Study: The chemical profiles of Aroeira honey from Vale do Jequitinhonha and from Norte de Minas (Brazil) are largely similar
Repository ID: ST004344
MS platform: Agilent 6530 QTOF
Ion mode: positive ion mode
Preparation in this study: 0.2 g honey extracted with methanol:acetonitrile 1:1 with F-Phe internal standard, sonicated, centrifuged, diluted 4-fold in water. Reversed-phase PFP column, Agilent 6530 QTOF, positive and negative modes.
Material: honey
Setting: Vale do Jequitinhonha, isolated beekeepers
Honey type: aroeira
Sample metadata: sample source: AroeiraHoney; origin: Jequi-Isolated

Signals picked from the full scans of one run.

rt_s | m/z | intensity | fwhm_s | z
237 | 216.123 | 1.1e3 | 26 | -
237 | 125.927 | 9.9e2 | 2 | -
238 | 167.034 | 1.5e3 | 12 | -
238 | 140.997 | 9.8e2 | 5 | -
238 | 137.047 | 2.7e3 | 9 | -
239 | 112.956 | 1.8e3 | 26 | -
240 | 158.997 | 1.5e3 | 22 | -
240 | 133.928 | 1.7e3 | 42 | -
241 | 116.932 | 2.1e3 | 6 | -
241 | 174.989 | 1.2e3 | 4 | -
241 | 243.940 | 1.0e3 | 15 | -
241 | 140.985 | 1.2e3 | 42 | -
242 | 109.944 | 1.9e3 | 3 | -
242 | 407.116 | 1.1e3 | 13 | -
243 | 122.097 | 3.1e3 | 4 | -
243 | 579.293 | 1.5e3 | 3 | -
243 | 329.087 | 1.1e3 | 6 | -
243 | 315.158 | 2.1e3 | 4 | -
243 | 273.185 | 1.4e3 | 11 | -
243 | 102.128 | 1.3e3 | 11 | -
243 | 271.264 | 1.1e3 | 6 | -
243 | 255.270 | 1.1e3 | 5 | -
243 | 141.002 | 9.9e2 | 11 | -
244 | 166.959 | 1.7e3 | 28 | -
244 | 133.066 | 1.1e3 | 9 | -
244 | 329.173 | 2.1e3 | 8 | -
244 | 924.012 | 1.3e3 | 8 | -
244 | 250.085 | 1.0e3 | 9 | -
244 | 254.995 | 1.0e3 | 7 | -
245 | 219.050 | 1.1e3 | 13 | -
245 | 124.039 | 9.7e2 | 17 | -
246 | 142.906 | 1.2e3 | 17 | -
248 | 113.034 | 2.2e3 | 7 | -
249 | 157.009 | 1.2e3 | 13 | -
250 | 193.928 | 1.2e3 | 5 | -
250 | 207.031 | 1.1e3 | 6 | -
250 | 122.054 | 1.1e3 | 13 | -
253 | 109.943 | 2.3e3 | 3 | -
253 | 109.100 | 1.3e3 | 8 | -
253 | 127.074 | 1.0e3 | 8 | -
253 | 122.097 | 3.3e3 | 4 | -
253 | 245.080 | 1.4e3 | 4 | -
253 | 325.272 | 1.1e3 | 9 | -
253 | 579.292 | 1.1e3 | 3 | -
253 | 113.060 | 1.0e3 | 3 | -
254 | 391.285 | 3.7e3 | 141 | 1
254 | 297.241 | 3.5e3 | 4 | -
254 | 161.060 | 3.3e3 | 7 | -
254 | 279.160 | 2.5e3 | 13 | -
254 | 315.157 | 2.2e3 | 5 | -
254 | 329.173 | 2.2e3 | 7 | -
254 | 179.070 | 2.0e3 | 3 | -
254 | 269.107 | 1.9e3 | 10 | -
254 | 156.981 | 1.8e3 | 9 | -
254 | 257.248 | 1.1e3 | 4 | -
254 | 119.087 | 1.0e3 | 10 | -
254 | 137.064 | 1.6e3 | 11 | -
254 | 313.178 | 1.0e3 | 6 | -
254 | 273.220 | 1.0e3 | 8 | -
255 | 371.313 | 1.2e3 | 7 | -
255 | 135.081 | 1.1e3 | 8 | -
255 | 943.993 | 1.1e3 | 18 | -
255 | 114.967 | 1.0e3 | 5 | -
255 | 414.271 | 1.6e3 | 11 | -
255 | 158.997 | 1.1e3 | 8 | -
256 | 133.926 | 1.7e3 | 9 | -
256 | 152.982 | 1.4e3 | 5 | -
256 | 254.997 | 1.0e3 | 15 | -
256 | 204.057 | 1.4e3 | 9 | -
257 | 441.299 | 1.1e3 | 27 | -
257 | 134.942 | 1.0e3 | 16 | -
257 | 301.203 | 1.0e3 | 6 | -
258 | 115.040 | 1.2e3 | 20 | -
259 | 282.136 | 1.3e3 | 6 | -
260 | 250.088 | 9.9e2 | 21 | -
260 | 392.289 | 1.0e3 | 10 | -
260 | 114.947 | 9.7e2 | 6 | -
261 | 219.047 | 1.1e3 | 10 | -
262 | 232.133 | 2.8e3 | 56 | -
262 | 122.969 | 1.7e3 | 14 | -
262 | 174.991 | 1.4e3 | 7 | -
262 | 350.086 | 1.1e3 | 10 | -
262 | 353.303 | 1.1e3 | 5 | -
263 | 339.127 | 3.2e3 | 19 | -
263 | 140.958 | 1.9e3 | 13 | -
263 | 294.158 | 1.4e3 | 5 | -
263 | 154.976 | 1.1e3 | 3 | -
264 | 170.996 | 1.4e3 | 20 | -
264 | 104.009 | 1.1e3 | 24 | -
264 | 158.060 | 1.1e3 | 8 | -
264 | 258.134 | 1.1e3 | 3 | -
265 | 144.982 | 1.2e3 | 3 | -
265 | 109.944 | 2.1e3 | 3 | -
265 | 125.928 | 1.2e3 | 3 | -
265 | 254.993 | 1.1e3 | 8 | -
266 | 122.097 | 1.8e3 | 4 | -
266 | 137.965 | 1.1e3 | 6 | -
267 | 166.959 | 1.5e3 | 29 | -
267 | 132.102 | 1.5e3 | 14 | -
267 | 151.030 | 9.7e2 | 5 | -
268 | 943.992 | 1.1e3 | 6 | -
268 | 129.056 | 1.1e3 | 8 | -
269 | 114.950 | 1.2e3 | 22 | -
269 | 152.981 | 1.4e3 | 26 | -
270 | 126.967 | 1.1e3 | 3 | -
270 | 193.931 | 1.1e3 | 32 | -
271 | 126.950 | 1.0e3 | 15 | -
273 | 109.944 | 1.5e3 | 4 | -
273 | 273.183 | 1.2e3 | 3 | -
273 | 234.149 | 1.0e3 | 18 | -
274 | 125.927 | 1.2e3 | 4 | -
274 | 280.119 | 1.2e3 | 5 | -
274 | 353.302 | 1.1e3 | 16 | -
275 | 265.023 | 1.9e3 | 41 | -
275 | 250.087 | 1.5e3 | 6 | -
275 | 122.052 | 9.7e2 | 6 | -
275 | 120.905 | 9.7e2 | 6 | -
276 | 152.903 | 2.0e3 | 28 | -
277 | 244.941 | 1.5e3 | 4 | -
277 | 141.003 | 1.1e3 | 9 | -
278 | 366.113 | 1.1e3 | 10 | -
278 | 123.041 | 9.7e2 | 5 | -
278 | 392.289 | 1.2e3 | 4 | -
279 | 109.944 | 2.4e3 | 3 | -
279 | 122.097 | 2.6e3 | 4 | -
279 | 149.059 | 2.2e3 | 10 | -
279 | 303.147 | 9.8e2 | 6 | -
280 | 295.161 | 1.4e3 | 5 | -
280 | 315.157 | 1.3e3 | 17 | -
280 | 255.269 | 1.0e3 | 5 | -
280 | 109.101 | 1.0e3 | 5 | -
281 | 134.893 | 1.7e3 | 31 | -
281 | 157.008 | 1.2e3 | 6 | -
281 | 122.057 | 1.2e3 | 4 | -
281 | 179.071 | 1.1e3 | 22 | -
281 | 419.317 | 1.1e3 | 26 | -
282 | 273.185 | 1.3e3 | 8 | -
282 | 198.931 | 1.1e3 | 9 | -
282 | 297.243 | 1.6e3 | 4 | -
282 | 116.931 | 1.1e3 | 13 | -
282 | 250.086 | 1.0e3 | 3 | -
282 | 234.148 | 1.0e3 | 24 | -
283 | 295.157 | 1.3e3 | 6 | -
284 | 128.951 | 3.5e3 | 139 | -
284 | 280.119 | 2.8e3 | 20 | -
284 | 110.071 | 1.7e3 | 36 | -
285 | 223.065 | 1.0e3 | 5 | -
285 | 298.129 | 1.7e3 | 8 | -
285 | 265.024 | 1.6e3 | 27 | -
285 | 149.060 | 1.6e3 | 5 | -
285 | 279.158 | 1.4e3 | 3 | -
285 | 441.802 | 1.3e3 | 14 | -
286 | 161.062 | 2.1e3 | 12 | -
286 | 248.149 | 1.9e3 | 9 | -
286 | 110.009 | 1.9e3 | 7 | -
286 | 276.193 | 1.5e3 | 4 | -
286 | 278.147 | 9.7e2 | 9 | -
287 | 244.942 | 1.8e3 | 14 | -
287 | 122.066 | 1.2e3 | 4 | -
288 | 308.114 | 4.2e3 | 23 | -
288 | 216.941 | 1.0e3 | 9 | -
288 | 193.928 | 9.7e2 | 9 | -
289 | 140.958 | 1.4e3 | 8 | -
289 | 128.050 | 1.6e3 | 6 | -
289 | 118.067 | 1.0e3 | 6 | -
290 | 104.009 | 1.3e3 | 4 | -
290 | 114.950 | 1.2e3 | 9 | -
290 | 109.946 | 1.7e3 | 2 | -
290 | 125.928 | 1.4e3 | 2 | -
291 | 219.076 | 1.8e3 | 10 | -
291 | 328.130 | 2.4e3 | 21 | -
291 | 241.944 | 2.1e3 | 65 | -
291 | 144.101 | 1.5e3 | 17 | -
292 | 366.116 | 2.7e3 | 21 | -
292 | 141.002 | 1.1e3 | 11 | -
292 | 353.301 | 1.0e3 | 11 | -
293 | 124.961 | 9.6e2 | 10 | -
293 | 140.986 | 1.1e3 | 15 | -
294 | 309.118 | 1.3e3 | 15 | -
294 | 102.943 | 9.7e2 | 10 | -
294 | 140.958 | 1.7e3 | 24 | -
295 | 170.996 | 1.5e3 | 10 | -
295 | 194.117 | 1.1e3 | 9 | -
296 | 300.146 | 2.2e3 | 16 | -
296 | 204.062 | 1.7e3 | 9 | -
296 | 236.150 | 1.3e3 | 18 | -
296 | 132.103 | 2.8e3 | 8 | -
297 | 120.908 | 1.1e3 | 5 | -
297 | 149.054 | 1.7e3 | 7 | -
298 | 365.107 | 2.7e3 | 11 | -
298 | 346.142 | 1.1e3 | 18 | -
299 | 329.085 | 3.9e3 | 9 | 1
299 | 103.055 | 2.0e3 | 9 | -
299 | 226.046 | 1.9e3 | 7 | -
299 | 108.081 | 9.8e2 | 10 | -
299 | 282.134 | 3.5e3 | 30 | -
299 | 109.066 | 3.5e3 | 6 | -
299 | 118.065 | 3.5e3 | 6 | -
299 | 100.957 | 1.9e3 | 43 | -
299 | 122.024 | 1.1e3 | 7 | -
300 | 107.049 | 3.6e3 | 10 | -
300 | 220.030 | 2.0e3 | 7 | -
300 | 148.047 | 2.7e3 | 10 | -
300 | 152.982 | 1.2e3 | 5 | -
300 | 506.190 | 1.0e3 | 8 | -
301 | 216.980 | 1.1e3 | 6 | -
301 | 283.137 | 9.9e2 | 8 | -
301 | 127.074 | 1.2e3 | 15 | -
302 | 122.097 | 2.3e3 | 4 | -
302 | 109.944 | 1.8e3 | 2 | -
302 | 122.966 | 1.7e3 | 6 | -
302 | 125.929 | 1.1e3 | 4 | -
302 | 382.149 | 1.0e3 | 16 | -
302 | 232.148 | 2.3e3 | 5 | -
302 | 152.980 | 1.2e3 | 8 | -
302 | 134.896 | 1.1e3 | 7 | -
303 | 279.162 | 1.3e3 | 4 | -
303 | 135.045 | 9.9e2 | 10 | -
304 | 278.149 | 1.8e3 | 13 | -
304 | 250.166 | 1.2e3 | 4 | 1
304 | 179.072 | 1.1e3 | 6 | -
304 | 114.949 | 9.6e2 | 5 | -
304 | 230.140 | 4.5e3 | 16 | -
304 | 110.011 | 1.3e3 | 3 | -
304 | 168.884 | 1.0e3 | 4 | -
304 | 123.080 | 1.0e3 | 4 | -
305 | 316.137 | 1.5e3 | 6 | -
305 | 240.943 | 2.1e3 | 17 | -
305 | 174.991 | 1.1e3 | 4 | -
306 | 295.160 | 2.5e3 | 16 | -
306 | 276.191 | 2.3e3 | 6 | -
306 | 143.033 | 1.2e3 | 18 | -
307 | 244.942 | 1.8e3 | 45 | -
307 | 116.931 | 1.6e3 | 15 | -
307 | 141.959 | 1.4e3 | 43 | -
307 | 275.110 | 1.6e3 | 9 | -
307 | 129.054 | 1.3e3 | 3 | -
307 | 158.995 | 1.1e3 | 5 | -
307 | 441.295 | 9.8e2 | 2 | -
308 | 127.039 | 2.4e3 | 21 | -
308 | 265.023 | 1.6e3 | 14 | -
308 | 126.968 | 1.3e3 | 12 | -
308 | 141.003 | 1.1e3 | 7 | -
308 | 258.134 | 3.8e3 | 22 | -
309 | 248.149 | 2.1e3 | 24 | -
309 | 339.124 | 1.4e3 | 4 | -
309 | 126.950 | 1.1e3 | 9 | -
310 | 122.097 | 2.6e3 | 4 | -
310 | 122.967 | 1.8e3 | 8 | -
310 | 273.184 | 1.0e3 | 24 | -
311 | 132.102 | 1.4e3 | 13 | -
311 | 110.975 | 2.6e3 | 92 | -
311 | 189.065 | 1.3e3 | 5 | -
312 | 170.998 | 1.4e3 | 10 | -
312 | 506.187 | 2.8e3 | 11 | 1
313 | 149.059 | 1.7e3 | 4 | -
313 | 392.291 | 9.7e2 | 8 | -
314 | 193.930 | 1.2e3 | 28 | -
314 | 125.024 | 1.0e3 | 12 | -
314 | 365.109 | 1.1e3 | 12 | -
314 | 236.152 | 1.1e3 | 3 | -
315 | 194.118 | 1.7e3 | 3 | -
315 | 229.155 | 3.4e3 | 49 | -
315 | 296.113 | 1.8e3 | 6 | -
315 | 170.995 | 1.1e3 | 6 | -
316 | 150.091 | 3.1e3 | 7 | -
316 | 316.139 | 1.4e3 | 10 | -
316 | 219.048 | 1.3e3 | 9 | -
316 | 175.920 | 1.2e3 | 19 | -
317 | 130.064 | 2.3e3 | 5 | -
317 | 339.126 | 2.0e3 | 6 | -
317 | 152.979 | 1.4e3 | 7 | -
317 | 166.959 | 1.4e3 | 26 | -
317 | 314.123 | 1.0e3 | 6 | -
317 | 265.021 | 1.9e3 | 3 | -
317 | 441.802 | 1.1e3 | 14 | -
317 | 132.045 | 1.1e3 | 9 | -
317 | 129.102 | 1.0e3 | 22 | -
318 | 175.086 | 1.8e3 | 6 | -
318 | 203.081 | 1.3e3 | 9 | -
318 | 329.173 | 2.6e3 | 10 | -
318 | 109.944 | 2.4e3 | 2 | -
318 | 179.070 | 2.2e3 | 7 | -
318 | 109.101 | 1.5e3 | 5 | -
318 | 125.927 | 1.2e3 | 3 | -
318 | 140.986 | 1.1e3 | 32 | -
318 | 245.078 | 1.0e3 | 8 | -
318 | 441.299 | 9.9e2 | 10 | -
319 | 122.097 | 3.2e3 | 4 | -
319 | 130.066 | 2.0e3 | 3 | -
319 | 111.044 | 1.5e3 | 10 | -
319 | 579.292 | 1.1e3 | 4 | -
319 | 121.029 | 4.5e3 | 7 | -
319 | 297.240 | 3.1e3 | 9 | -
319 | 315.157 | 2.1e3 | 7 | -
319 | 279.159 | 2.1e3 | 24 | -
319 | 167.034 | 2.0e3 | 7 | -
319 | 158.060 | 1.6e3 | 10 | -
319 | 107.085 | 1.3e3 | 3 | -
319 | 255.269 | 1.1e3 | 8 | -
319 | 371.315 | 1.1e3 | 8 | -
320 | 161.062 | 2.4e3 | 33 | -
320 | 327.129 | 9.8e2 | 3 | -
320 | 273.183 | 1.3e3 | 12 | -
320 | 271.266 | 1.0e3 | 4 | -
321 | 339.129 | 2.1e3 | 5 | -
321 | 943.993 | 1.6e3 | 8 | -
321 | 353.305 | 1.5e3 | 11 | -
321 | 105.033 | 1.1e3 | 12 | -
321 | 216.941 | 9.8e2 | 5 | -
322 | 152.982 | 1.6e3 | 23 | -
322 | 144.102 | 1.2e3 | 16 | -
322 | 313.177 | 1.1e3 | 12 | -
322 | 325.272 | 1.3e3 | 9 | -
323 | 102.944 | 1.1e3 | 2 | -
324 | 178.097 | 1.6e3 | 8 | -
324 | 332.168 | 1.3e3 | 4 | -
325 | 112.955 | 2.2e3 | 6 | -
325 | 128.050 | 2.0e3 | 7 | -
325 | 273.187 | 1.4e3 | 8 | -
325 | 259.069 | 1.4e3 | 7 | -
325 | 219.075 | 1.3e3 | 5 | -
325 | 441.298 | 1.3e3 | 9 | -
325 | 114.947 | 9.7e2 | 13 | -
325 | 365.105 | 1.7e3 | 21 | -
325 | 170.996 | 1.2e3 | 16 | -
325 | 148.040 | 1.1e3 | 9 | -
326 | 182.996 | 1.7e3 | 5 | -
326 | 118.066 | 1.5e3 | 5 | -
326 | 145.050 | 1.2e3 | 6 | -
326 | 300.142 | 1.1e3 | 5 | -
326 | 241.155 | 2.1e3 | 29 | -
326 | 234.152 | 1.1e3 | 12 | -
327 | 144.980 | 9.8e2 | 13 | -
327 | 120.953 | 2.0e3 | 42 | -
328 | 140.960 | 1.7e3 | 7 | -
328 | 158.153 | 9.9e2 | 4 | -
328 | 122.967 | 1.8e3 | 5 | -
328 | 353.301 | 1.4e3 | 14 | -
329 | 456.208 | 1.9e3 | 13 | 1
329 | 109.944 | 1.5e3 | 3 | -
329 | 122.097 | 2.8e3 | 3 | -
329 | 107.069 | 1.2e3 | 7 | -
329 | 175.086 | 9.7e2 | 6 | -
330 | 299.114 | 1.6e3 | 6 | -
330 | 134.942 | 1.1e3 | 17 | -
331 | 109.101 | 1.2e3 | 7 | -
331 | 236.150 | 1.0e3 | 11 | -
331 | 203.082 | 1.3e3 | 7 | -
332 | 149.059 | 2.0e3 | 5 | -
332 | 365.132 | 1.0e3 | 11 | -
332 | 412.218 | 2.0e3 | 13 | 1
332 | 140.955 | 1.3e3 | 4 | -
332 | 221.091 | 1.0e3 | 7 | -
333 | 263.103 | 1.3e3 | 5 | -
333 | 405.124 | 1.3e3 | 2 | -
334 | 154.978 | 1.0e3 | 13 | -
334 | 135.044 | 1.3e3 | 11 | -
335 | 320.123 | 2.2e3 | 5 | -
335 | 144.064 | 1.2e3 | 8 | -
335 | 123.046 | 1.1e3 | 4 | -
335 | 265.023 | 1.5e3 | 29 | -
335 | 193.930 | 9.7e2 | 25 | -
336 | 133.927 | 2.8e3 | 25 | -
336 | 441.303 | 1.2e3 | 6 | -
336 | 206.093 | 1.1e3 | 5 | -
336 | 158.154 | 9.9e2 | 6 | -
337 | 103.055 | 2.3e3 | 6 | -
337 | 109.943 | 1.7e3 | 4 | -
337 | 140.999 | 1.2e3 | 5 | -
337 | 219.050 | 1.1e3 | 6 | -
337 | 138.055 | 1.0e3 | 8 | -
337 | 229.218 | 9.9e2 | 5 | -
338 | 152.107 | 1.2e3 | 6 | -
338 | 129.057 | 1.2e3 | 5 | -
338 | 151.027 | 1.1e3 | 3 | -
338 | 121.029 | 2.0e3 | 8 | -
338 | 118.065 | 1.5e3 | 5 | -
338 | 136.062 | 1.5e3 | 3 | -
338 | 122.966 | 1.3e3 | 10 | -
339 | 149.062 | 2.0e3 | 10 | -
339 | 252.123 | 1.1e3 | 27 | -
339 | 339.152 | 1.1e3 | 6 | -
339 | 105.035 | 9.8e2 | 13 | -
340 | 126.969 | 9.7e2 | 6 | -
340 | 229.057 | 2.0e3 | 5 | -
340 | 179.071 | 1.2e3 | 10 | -
341 | 320.114 | 2.3e3 | 7 | -
341 | 273.221 | 1.1e3 | 6 | -
341 | 114.947 | 1.0e3 | 15 | -
342 | 104.008 | 1.2e3 | 6 | -
342 | 130.065 | 2.2e3 | 6 | -
342 | 154.973 | 1.1e3 | 3 | -
342 | 175.089 | 1.0e3 | 6 | -
343 | 231.077 | 2.7e3 | 6 | -
343 | 203.081 | 1.2e3 | 4 | -
343 | 479.389 | 1.1e3 | 4 | -
343 | 292.177 | 1.1e3 | 5 | -
344 | 478.389 | 3.7e3 | 6 | 1
345 | 366.263 | 1.0e3 | 6 | -
